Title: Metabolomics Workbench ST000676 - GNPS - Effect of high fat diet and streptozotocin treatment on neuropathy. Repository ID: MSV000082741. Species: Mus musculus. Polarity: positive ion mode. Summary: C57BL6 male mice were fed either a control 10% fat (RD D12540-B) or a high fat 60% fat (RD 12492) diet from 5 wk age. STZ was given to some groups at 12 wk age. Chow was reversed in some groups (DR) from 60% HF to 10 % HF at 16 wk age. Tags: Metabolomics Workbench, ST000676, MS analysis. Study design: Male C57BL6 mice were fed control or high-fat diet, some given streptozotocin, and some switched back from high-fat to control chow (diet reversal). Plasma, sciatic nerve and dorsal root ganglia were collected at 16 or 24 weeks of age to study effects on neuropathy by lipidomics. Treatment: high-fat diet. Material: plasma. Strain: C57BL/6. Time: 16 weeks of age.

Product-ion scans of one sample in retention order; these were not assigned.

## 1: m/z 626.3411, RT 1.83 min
n;M/Z;intensity
1;463.2195;24
2;485.2648;31
3;544.3384;100
4;566.3170;15
5;568.3470;5
6;626.3396;86

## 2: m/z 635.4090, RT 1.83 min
n;M/Z;intensity
1;104.1079;3
2;184.0731;4
3;297.0154;2
4;336.1801;3
5;460.1838;1
6;504.3398;2
7;516.1964;2
8;519.2590;5
9;522.3441;1
10;548.3696;4
11;575.2827;22
12;618.1595;1
13;618.1854;2
14;635.4101;100

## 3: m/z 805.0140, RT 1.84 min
n;M/Z;intensity
1;485.2663;17
2;544.3381;100
3;545.3420;12
4;805.0116;26

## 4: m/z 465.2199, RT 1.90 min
n;M/Z;intensity
1;119.0861;9
2;131.0843;5
3;197.0719;9
4;220.1261;29
5;222.1377;4
6;223.1484;7
7;225.0676;6
8;235.1479;100
9;237.1626;24
10;281.1113;10
11;299.1212;7
12;313.1355;12
13;331.1462;54
14;465.2222;46

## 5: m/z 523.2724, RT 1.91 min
n;M/Z;intensity
1;59.0622;5
2;86.0978;3
3;104.1074;22
4;105.1106;7
5;124.9990;4
6;184.0732;100
7;185.0757;31
8;340.2944;6
9;505.3489;62
10;521.6994;5
11;523.2656;13

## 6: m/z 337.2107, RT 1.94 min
n;M/Z;intensity
1;59.0623;100
2;89.0604;6
3;151.0951;30
4;152.0981;13
5;170.9937;6
6;185.0106;5
7;239.0499;3
8;279.0963;11
9;279.2236;3
10;319.1955;56
11;320.2866;22
12;335.1427;3
13;337.2134;54

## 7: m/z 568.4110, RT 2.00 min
n;M/Z;intensity
1;184.0732;11
2;492.3450;8
3;510.3553;100
4;568.4075;14

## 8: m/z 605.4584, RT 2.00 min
n;M/Z;intensity
1;59.0630;23
2;88.1102;7
3;102.1262;15
4;219.1727;9
5;325.2154;100
6;327.2199;11
7;442.3263;13
8;501.2293;10
9;532.2899;11
10;545.3535;7
11;547.3630;29
12;570.3351;11
13;588.3651;15
14;605.4583;21

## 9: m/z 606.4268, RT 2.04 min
n;M/Z;intensity
1;184.0721;8
2;530.3649;5
3;548.3708;100
4;606.4216;19

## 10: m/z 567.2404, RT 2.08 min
n;M/Z;intensity
1;59.0632;11
2;403.2939;1
3;447.2719;4
4;447.2884;2
5;485.1815;2
6;485.2894;1
7;507.2018;1
8;508.2478;2
9;509.3665;2
10;509.3906;4
11;523.1819;2
12;526.2466;8
13;526.2714;2
14;567.2427;100

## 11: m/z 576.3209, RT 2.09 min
n;M/Z;intensity
1;88.1133;18
2;119.0857;7
3;133.0657;2
4;263.1277;4
5;307.1195;1
6;397.2039;3
7;411.1797;2
8;433.1518;1
9;531.2740;23
10;574.4984;1
11;576.3272;100

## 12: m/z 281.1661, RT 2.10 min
n;M/Z;intensity
1;121.0278;3
2;122.0322;5
3;123.0347;5
4;149.0234;52
5;150.0267;70
6;151.0274;100
7;206.0863;6
8;207.0897;16

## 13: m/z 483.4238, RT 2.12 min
n;M/Z;intensity
1;89.0610;17
2;90.0643;4
3;133.0859;28
4;134.0895;8
5;177.1120;12
6;178.1134;6
7;239.1494;4
8;283.1755;100
9;284.1785;93
10;466.3810;59

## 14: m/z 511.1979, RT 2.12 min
n;M/Z;intensity
1;104.1074;4
2;105.1117;1
3;184.0733;20
4;185.0781;5
5;328.2974;1
6;455.1374;36
7;493.3490;11
8;511.2002;100

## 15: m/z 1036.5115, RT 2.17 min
n;M/Z;intensity
1;397.2033;6
2;411.1808;3
3;531.2751;100
4;548.3001;51
5;1036.5121;48

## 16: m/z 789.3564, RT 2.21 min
n;M/Z;intensity
1;301.1405;19
2;455.1370;12
3;511.1983;100
4;789.3503;70

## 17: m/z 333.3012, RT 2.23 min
n;M/Z;intensity
1;89.0695;30
2;98.9871;40
3;100.0402;16
4;143.0901;29
5;148.0329;39
6;151.0986;64
7;184.0734;33
8;190.0845;100
9;208.0358;12
10;224.0741;48
11;241.2744;38
12;316.2107;72
13;316.2597;14

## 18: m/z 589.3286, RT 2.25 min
n;M/Z;intensity
1;59.0632;34
2;531.2751;3
3;587.4497;3
4;589.3265;100

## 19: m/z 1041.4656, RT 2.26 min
n;M/Z;intensity
1;104.1089;3
2;510.3515;10
3;511.3574;5
4;518.3209;4
5;546.3512;9
6;553.2567;100
7;1041.4629;91

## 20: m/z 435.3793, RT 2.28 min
n;M/Z;intensity
1;59.0625;24
2;80.9479;5
3;102.1280;1
4;228.9981;9
5;375.2307;2
6;377.1429;1
7;377.1888;2
8;377.2726;11
9;379.1079;2
10;394.1706;2
11;399.3018;3
12;417.3655;3
13;418.3349;1
14;435.3797;100

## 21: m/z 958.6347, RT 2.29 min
n;M/Z;intensity
1;428.3719;100
2;546.3450;14
3;599.1617;3
4;604.3130;6
5;702.2896;3
6;795.4185;4
7;958.6323;19

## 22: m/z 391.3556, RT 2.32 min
n;M/Z;intensity
1;59.0631;7
2;149.0227;100
3;167.0338;15
4;279.1600;9
5;310.1650;3
6;391.3552;23

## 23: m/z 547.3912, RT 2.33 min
n;M/Z;intensity
1;104.1071;10
2;146.9813;6
3;342.3096;10
4;487.2795;21
5;488.2835;100

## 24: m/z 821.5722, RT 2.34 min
n;M/Z;intensity
1;104.1072;5
2;487.2807;7
3;546.3508;51
4;547.3629;9
5;554.3325;19
6;554.8344;4
7;562.3238;2
8;565.3257;3
9;682.4622;5
10;693.9460;3
11;737.4143;4
12;737.4522;9
13;738.4346;2
14;821.5668;100

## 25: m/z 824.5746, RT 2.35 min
n;M/Z;intensity
1;465.2357;12
2;487.2793;12
3;546.3527;69
4;568.3367;7
5;824.5752;100

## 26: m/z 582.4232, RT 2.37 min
n;M/Z;intensity
1;184.0737;11
2;506.3619;9
3;524.3723;100
4;582.4266;14

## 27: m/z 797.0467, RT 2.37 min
n;M/Z;intensity
1;184.0749;4
2;487.2779;17
3;506.3659;4
4;524.3727;73
5;525.3733;7
6;546.3544;100
7;547.3560;9
8;797.0413;18

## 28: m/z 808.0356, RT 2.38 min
n;M/Z;intensity
1;487.2790;17
2;546.3548;100
3;547.3570;13
4;808.0347;26

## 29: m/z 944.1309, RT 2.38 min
n;M/Z;intensity
1;104.1068;6
2;487.2777;6
3;488.2792;3
4;546.3528;42
5;547.3660;6
6;737.4265;2
7;786.4921;3
8;816.0276;20
9;816.4897;2
10;816.5292;10
11;840.5089;5
12;840.5618;2
13;926.5683;2
14;944.1398;100

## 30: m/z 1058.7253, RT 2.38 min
n;M/Z;intensity
1;524.3709;24
2;546.3521;12
3;1047.7383;100
4;1048.7424;22
5;1058.7224;88
